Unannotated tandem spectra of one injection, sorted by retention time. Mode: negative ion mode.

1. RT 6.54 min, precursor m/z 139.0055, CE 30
96.959 100
139.005 35
86.781 4
120.559 4
87.116 4
109.383 3

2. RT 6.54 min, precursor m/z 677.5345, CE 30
407.445 100
592.148 88
607.897 87
327.764 82
145.888 80

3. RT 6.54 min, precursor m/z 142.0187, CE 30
75.533 100
91.098 94

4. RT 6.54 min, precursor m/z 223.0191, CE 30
141.015 100
134.050 3

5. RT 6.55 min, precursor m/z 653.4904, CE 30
75.202 100
598.230 98
163.879 85
115.658 84

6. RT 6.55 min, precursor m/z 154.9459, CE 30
154.946 100
72.992 2

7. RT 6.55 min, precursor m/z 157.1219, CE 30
157.122 100
113.925 68
98.938 12
75.007 5
93.052 4
114.933 2
94.059 2
114.154 2

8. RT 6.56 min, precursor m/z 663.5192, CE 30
201.210 100
201.192 95
375.003 89
540.252 89
130.157 88

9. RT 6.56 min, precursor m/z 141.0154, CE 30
118.145 100
78.083 92
85.968 90
82.889 89
127.991 84
107.912 81
117.139 79
91.965 79
104.025 79
91.083 77

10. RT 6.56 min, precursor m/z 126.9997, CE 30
74.414 100
122.576 95
117.489 88

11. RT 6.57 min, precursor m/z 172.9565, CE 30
154.946 100
172.956 20
76.968 2
154.916 1

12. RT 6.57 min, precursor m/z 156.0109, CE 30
156.011 100
92.049 45
79.979 3
78.971 1
145.046 1

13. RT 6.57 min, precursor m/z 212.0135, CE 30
148.112 100
146.096 48
92.049 32
141.000 31
136.042 22
156.011 21
134.026 5

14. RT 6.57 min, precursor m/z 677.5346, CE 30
346.918 100
181.370 92
191.424 80
473.728 77

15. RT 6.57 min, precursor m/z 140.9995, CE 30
89.848 100
85.166 92
83.882 86

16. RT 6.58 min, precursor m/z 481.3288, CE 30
391.235 100
135.853 77
269.081 62
445.163 60

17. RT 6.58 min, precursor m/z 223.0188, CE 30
141.015 100
99.005 4
185.801 4

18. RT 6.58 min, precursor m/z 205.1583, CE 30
205.159 100
201.486 3
177.041 2
76.827 2
141.806 2
128.359 2

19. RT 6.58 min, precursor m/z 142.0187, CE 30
117.521 100
75.669 99

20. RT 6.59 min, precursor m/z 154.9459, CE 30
154.946 100
72.991 5
130.755 1
114.507 1
91.154 1

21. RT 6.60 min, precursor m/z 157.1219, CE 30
157.122 100
113.925 66
98.938 14
75.007 12
93.052 5
96.975 3
146.014 3
114.933 3

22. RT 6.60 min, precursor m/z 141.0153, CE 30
100.286 100
112.179 90
114.418 86

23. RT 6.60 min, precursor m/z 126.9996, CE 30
103.347 100
95.165 90
102.986 83

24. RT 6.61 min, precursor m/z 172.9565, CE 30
154.946 100
172.956 22
76.968 2
154.976 1

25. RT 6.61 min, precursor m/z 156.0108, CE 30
156.011 100
92.049 43
79.980 2
78.972 1

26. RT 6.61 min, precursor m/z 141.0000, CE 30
98.955 100
81.226 82
132.202 77
77.627 69

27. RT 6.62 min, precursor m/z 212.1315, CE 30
148.112 100
146.096 49
92.049 31
141.000 30
136.042 24
156.011 21
134.027 4

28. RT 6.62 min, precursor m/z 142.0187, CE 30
88.249 100

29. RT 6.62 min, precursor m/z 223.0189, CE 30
141.015 100
140.132 5
98.861 4

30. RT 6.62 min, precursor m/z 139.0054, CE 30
96.958 100
139.006 32
123.618 4
70.781 4

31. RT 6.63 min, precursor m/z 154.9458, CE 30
154.946 100
72.991 4

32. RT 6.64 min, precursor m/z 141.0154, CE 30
89.078 100
96.352 87

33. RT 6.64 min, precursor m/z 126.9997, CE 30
79.211 100
73.611 97

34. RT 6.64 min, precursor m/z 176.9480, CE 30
156.942 100
94.979 20
176.948 18
158.938 11
77.922 2

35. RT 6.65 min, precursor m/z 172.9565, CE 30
154.946 100
172.956 19
76.968 2
154.977 1

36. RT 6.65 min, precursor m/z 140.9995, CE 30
70.261 100
109.913 91
73.695 84

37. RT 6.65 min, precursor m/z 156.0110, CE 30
156.011 100
92.049 47
79.979 5
78.972 2

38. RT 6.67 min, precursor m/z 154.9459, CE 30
154.946 100
72.991 3
98.125 1
72.057 1

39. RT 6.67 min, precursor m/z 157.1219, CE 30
157.122 100
113.925 58
98.937 13
75.007 9
93.052 4
113.096 3
89.023 3
92.952 2

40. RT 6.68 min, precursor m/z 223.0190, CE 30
141.015 100
203.043 5
186.931 4

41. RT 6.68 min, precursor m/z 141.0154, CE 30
102.908 100
76.397 87
96.191 86
112.657 84
77.621 77

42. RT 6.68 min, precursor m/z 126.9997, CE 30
73.026 100
101.992 84

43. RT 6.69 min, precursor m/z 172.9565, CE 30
154.946 100
172.956 20
76.968 2
154.915 1

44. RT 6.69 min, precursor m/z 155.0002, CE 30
72.991 100
75.650 22

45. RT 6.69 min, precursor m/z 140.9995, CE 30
77.689 100
72.227 98
121.136 91
127.401 87
85.738 76

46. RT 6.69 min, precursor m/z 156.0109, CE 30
156.011 100
92.049 45
79.980 5
78.972 2

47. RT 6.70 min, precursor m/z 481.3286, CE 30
391.232 100
194.676 71
162.165 67

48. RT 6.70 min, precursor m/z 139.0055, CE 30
96.958 100
139.005 36
100.660 5
78.388 4
76.349 4

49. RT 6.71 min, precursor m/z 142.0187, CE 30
92.763 100

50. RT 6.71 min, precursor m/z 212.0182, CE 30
148.112 100
146.096 51
141.000 33
92.049 33
136.042 24
156.011 20
134.027 6

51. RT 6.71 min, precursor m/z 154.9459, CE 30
154.946 100
72.991 7
130.908 2

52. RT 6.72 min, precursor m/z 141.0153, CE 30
93.801 100
98.907 95
139.247 83
80.022 79
121.207 76
106.569 75
70.704 74

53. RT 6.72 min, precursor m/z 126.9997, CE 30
89.913 100
121.102 84
72.564 84
102.428 82

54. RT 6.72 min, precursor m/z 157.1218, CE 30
157.122 100
113.925 72
98.937 16
75.007 12
93.053 8
104.064 2
113.096 2
89.023 2

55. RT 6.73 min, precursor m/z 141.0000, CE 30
87.339 100
110.634 92
107.733 83

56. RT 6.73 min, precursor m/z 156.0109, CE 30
156.011 100
92.049 47
79.980 4
78.972 2
131.095 1
98.121 1

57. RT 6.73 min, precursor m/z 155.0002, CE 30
72.991 100
106.771 19
80.061 17

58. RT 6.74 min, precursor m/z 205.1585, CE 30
205.158 100
154.563 2
146.233 2
116.396 1

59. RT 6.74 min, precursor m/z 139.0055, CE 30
96.959 100
139.006 28
128.155 5
77.086 4

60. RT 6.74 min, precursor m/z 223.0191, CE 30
141.015 100
74.817 5
203.038 5
92.791 4
97.319 4

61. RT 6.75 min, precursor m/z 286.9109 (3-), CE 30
232.924 100
201.205 4
408.478 3
307.609 2
607.947 2
214.912 2
497.552 2
102.078 2
95.341 2
71.212 2

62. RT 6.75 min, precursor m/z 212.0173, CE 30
148.112 100
146.096 47
141.000 34
92.049 29
136.042 25
156.011 21
134.027 7

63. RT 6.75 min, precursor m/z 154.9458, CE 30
154.946 100
72.991 7
141.521 1
117.801 1
90.478 1
122.831 1

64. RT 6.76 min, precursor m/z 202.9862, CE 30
174.991 100
160.975 42
202.986 33
132.980 6
86.036 6

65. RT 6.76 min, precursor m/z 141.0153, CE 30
129.106 100

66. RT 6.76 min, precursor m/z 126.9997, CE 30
81.242 100
84.153 92
122.714 87

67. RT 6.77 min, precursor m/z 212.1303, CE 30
148.112 100
146.096 45
141.000 34
92.049 32
136.042 25
156.011 23

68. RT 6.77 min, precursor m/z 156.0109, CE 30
156.011 100
92.049 48
79.979 2
78.972 2

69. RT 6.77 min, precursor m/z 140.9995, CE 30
114.444 100
133.646 95

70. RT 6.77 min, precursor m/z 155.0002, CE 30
72.991 100
95.924 17
102.121 16
118.098 16

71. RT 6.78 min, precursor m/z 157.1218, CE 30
157.122 100
113.925 73
98.938 15
75.007 11
93.052 4
96.975 3
113.096 2
72.936 2

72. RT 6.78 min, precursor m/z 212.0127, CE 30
148.112 100
146.096 48
141.000 34
92.049 31
136.042 25
156.011 23
134.027 5

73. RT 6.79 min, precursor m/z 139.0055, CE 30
96.959 100
139.005 26
84.118 6
107.427 5

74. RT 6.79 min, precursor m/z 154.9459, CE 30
154.946 100
72.991 7
78.945 1

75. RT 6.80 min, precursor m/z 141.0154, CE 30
106.785 100
72.086 97

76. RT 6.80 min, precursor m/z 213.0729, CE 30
213.077 100
149.115 10
147.099 5
142.004 2
93.052 2
157.014 2
136.042 2
92.049 2
141.000 1
137.045 1

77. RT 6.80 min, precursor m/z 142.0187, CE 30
135.251 100
73.369 94
70.402 92
90.263 90
97.967 87

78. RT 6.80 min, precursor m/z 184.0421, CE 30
184.042 100
166.032 9
76.968 4
94.979 3
182.027 2
120.043 2
89.987 2

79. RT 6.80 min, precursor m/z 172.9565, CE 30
154.946 100
172.956 20
76.968 2
154.983 1

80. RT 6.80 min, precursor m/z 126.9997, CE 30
80.426 100
72.157 96
117.751 93
113.111 90
70.854 82

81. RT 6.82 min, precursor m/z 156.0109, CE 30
156.011 100
92.049 46
78.972 3
79.980 2

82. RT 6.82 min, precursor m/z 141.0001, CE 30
74.990 100
78.238 85
112.204 77

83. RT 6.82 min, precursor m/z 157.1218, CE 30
157.122 100
113.925 77
98.938 15
75.007 5
93.052 5
113.095 3
81.028 3
129.891 3
96.975 2

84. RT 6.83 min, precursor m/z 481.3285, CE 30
201.431 100
391.234 91
454.744 80
154.286 67

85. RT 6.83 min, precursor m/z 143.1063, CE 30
143.107 100
102.737 47
81.217 47

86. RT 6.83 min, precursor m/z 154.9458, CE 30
154.946 100
72.991 6
147.725 2
130.906 1
75.194 1

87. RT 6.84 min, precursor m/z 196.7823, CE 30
154.946 100
176.928 82
104.024 67
94.284 65

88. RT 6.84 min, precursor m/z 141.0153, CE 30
131.873 100
124.945 94

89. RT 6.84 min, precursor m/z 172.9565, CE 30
154.946 100
172.956 21
76.968 2
154.977 1

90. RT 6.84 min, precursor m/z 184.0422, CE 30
184.042 100
166.032 11
94.979 5
76.968 3
182.026 3

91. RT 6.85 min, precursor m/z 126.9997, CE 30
91.746 100
105.934 98
83.391 91
85.550 90

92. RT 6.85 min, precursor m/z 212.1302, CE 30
148.112 100
146.096 51
141.000 36
92.049 30
136.042 24
156.011 23

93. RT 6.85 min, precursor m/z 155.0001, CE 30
72.991 100
148.330 24
114.519 24
75.676 23
71.595 21
102.627 20
104.341 20
70.621 19
117.039 18

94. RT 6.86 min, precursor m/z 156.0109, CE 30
156.011 100
92.049 47
79.980 2
78.972 2

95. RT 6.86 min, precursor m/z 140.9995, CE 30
80.224 100
133.335 95
102.346 87

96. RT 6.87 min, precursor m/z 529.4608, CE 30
529.461 100
267.269 1

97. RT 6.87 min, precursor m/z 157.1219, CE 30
157.122 100
113.925 76
98.938 17
75.007 10
93.052 5
96.975 4
89.023 3

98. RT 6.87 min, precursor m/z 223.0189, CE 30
141.015 100
109.117 5
116.971 5
185.190 4
203.031 4
190.238 4

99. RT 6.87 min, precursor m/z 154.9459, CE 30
154.946 100
72.991 6
124.933 1

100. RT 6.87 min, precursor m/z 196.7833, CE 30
176.928 100

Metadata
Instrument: Thermo Q Exactive Plus Orbitrap
Preparation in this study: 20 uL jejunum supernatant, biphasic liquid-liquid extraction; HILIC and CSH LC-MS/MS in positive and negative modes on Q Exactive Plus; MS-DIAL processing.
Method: CSH, negative mode
Run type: pooled QC
Sample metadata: material: Jejunum
Project: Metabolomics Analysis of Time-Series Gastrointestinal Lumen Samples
